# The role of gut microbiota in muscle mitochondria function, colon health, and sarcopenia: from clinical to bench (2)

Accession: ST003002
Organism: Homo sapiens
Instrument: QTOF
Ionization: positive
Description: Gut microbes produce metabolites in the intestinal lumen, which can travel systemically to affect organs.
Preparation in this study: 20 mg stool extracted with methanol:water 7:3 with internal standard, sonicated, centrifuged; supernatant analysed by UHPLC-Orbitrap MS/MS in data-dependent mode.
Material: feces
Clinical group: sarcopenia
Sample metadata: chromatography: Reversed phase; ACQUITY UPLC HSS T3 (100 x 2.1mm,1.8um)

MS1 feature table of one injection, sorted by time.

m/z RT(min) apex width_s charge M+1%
361.172 3.79 4.6e2 2 - -
67.054 3.79 3.7e2 7 - -
199.094 3.79 2.8e2 2 - -
396.201 3.80 1.4e3 2 - -
401.156 3.80 1.4e3 3 - -
239.126 3.80 1.1e3 37 - -
100.076 3.81 6.6e2 6 - -
85.065 3.81 4.5e2 31 - -
648.378 3.81 6.8e2 2 - -
151.112 3.81 5.0e2 21 - -
205.122 3.81 4.4e2 35 - -
208.097 3.82 7.6e2 3 - -
673.338 3.82 7.2e2 2 - -
340.179 3.82 6.1e2 2 - -
107.049 3.82 3.4e2 12 - -
148.076 3.83 1.4e3 3 - -
177.054 3.83 1.0e3 3 - -
155.107 3.83 6.8e2 22 - -
337.701 3.83 5.2e2 2 - -
230.079 3.83 4.6e2 2 - -
329.187 3.83 4.3e2 2 - -
137.097 3.83 3.2e2 5 - -
181.123 3.84 1.2e3 41 - -
395.240 3.84 5.3e2 6 - -
71.050 3.84 4.6e2 24 - -
79.055 3.84 4.4e2 39 - -
215.127 3.84 3.5e2 11 - -
280.118 3.85 7.4e2 3 - -
172.134 3.85 5.0e2 14 - -
302.100 3.85 4.6e2 2 - -
319.129 3.85 4.2e2 3 - -
158.014 3.85 2.8e2 4 - -
121.102 3.85 2.8e2 4 - -
183.138 3.86 4.9e2 31 - -
109.101 3.86 4.9e2 19 - -
247.035 3.86 4.2e2 3 - -
471.154 3.86 4.1e2 2 - -
253.104 3.86 3.2e2 8 - -
368.721 3.86 5.9e2 2 - -
379.711 3.87 1.3e3 3 2 32
181.105 3.87 1.0e3 3 - -
377.233 3.87 9.7e2 3 - -
382.189 3.87 7.0e2 2 - -
371.198 3.87 6.1e2 2 - -
307.100 3.87 5.2e2 2 - -
182.112 3.88 8.1e2 3 - -
268.136 3.88 6.9e2 3 - -
117.074 3.88 4.7e2 2 - -
199.095 3.88 3.4e2 5 - -
250.126 3.88 3.2e2 2 - -
243.121 3.88 2.4e2 5 - -
185.052 3.89 7.7e2 11 - -
263.126 3.89 5.5e2 36 - -
339.182 3.89 3.5e2 5 - -
496.303 3.89 3.4e2 2 - -
692.404 3.91 5.5e2 2 - -
445.146 3.91 4.1e2 2 - -
139.075 3.91 3.3e2 8 - -
249.112 3.91 9.1e2 4 - -
357.235 3.91 8.3e2 2 - -
281.175 3.91 5.9e2 33 - -
348.724 3.91 5.6e2 2 - -
100.077 3.91 5.5e2 2 - -
717.364 3.91 4.5e2 2 - -
151.075 3.91 3.4e2 8 - -
193.122 3.91 3.4e2 20 - -
404.170 3.92 1.5e3 4 1 33
183.101 3.92 1.3e3 16 - -
359.714 3.92 1.2e3 3 2 41
221.116 3.92 9.7e2 34 - -
237.110 3.92 9.0e2 30 - -
362.191 3.92 7.1e2 2 - -
125.096 3.92 5.5e2 17 - -
297.131 3.92 4.5e2 36 - -
197.117 3.93 8.8e2 32 - -
265.037 3.93 8.7e2 3 - -
199.133 3.93 5.0e2 35 - -
89.060 3.93 3.8e2 17 - -
255.121 3.93 3.0e2 6 - -
361.172 3.94 9.6e2 2 - -
211.034 3.94 8.6e2 3 - -
240.124 3.94 8.4e2 2 - -
81.070 3.94 7.9e2 32 - -
196.097 3.94 7.8e2 3 - -
145.134 3.94 6.9e2 3 - -
246.043 3.94 6.3e2 3 - -
287.020 3.94 4.8e2 3 - -
69.995 3.94 4.4e2 3 - -
107.086 3.94 4.0e2 28 - -
311.146 3.94 3.1e2 5 - -
271.154 3.94 2.6e2 8 - -
404.202 3.95 1.4e3 2 2 36
393.211 3.95 7.3e2 2 - -
179.107 3.95 6.0e2 45 - -
518.317 3.95 5.7e2 4 2 59
126.091 3.95 5.1e2 4 - -
801.383 3.95 4.6e2 2 - -
390.734 3.95 4.5e2 2 - -
83.086 3.95 3.2e2 3 - -
363.005 3.95 3.2e2 2 - -
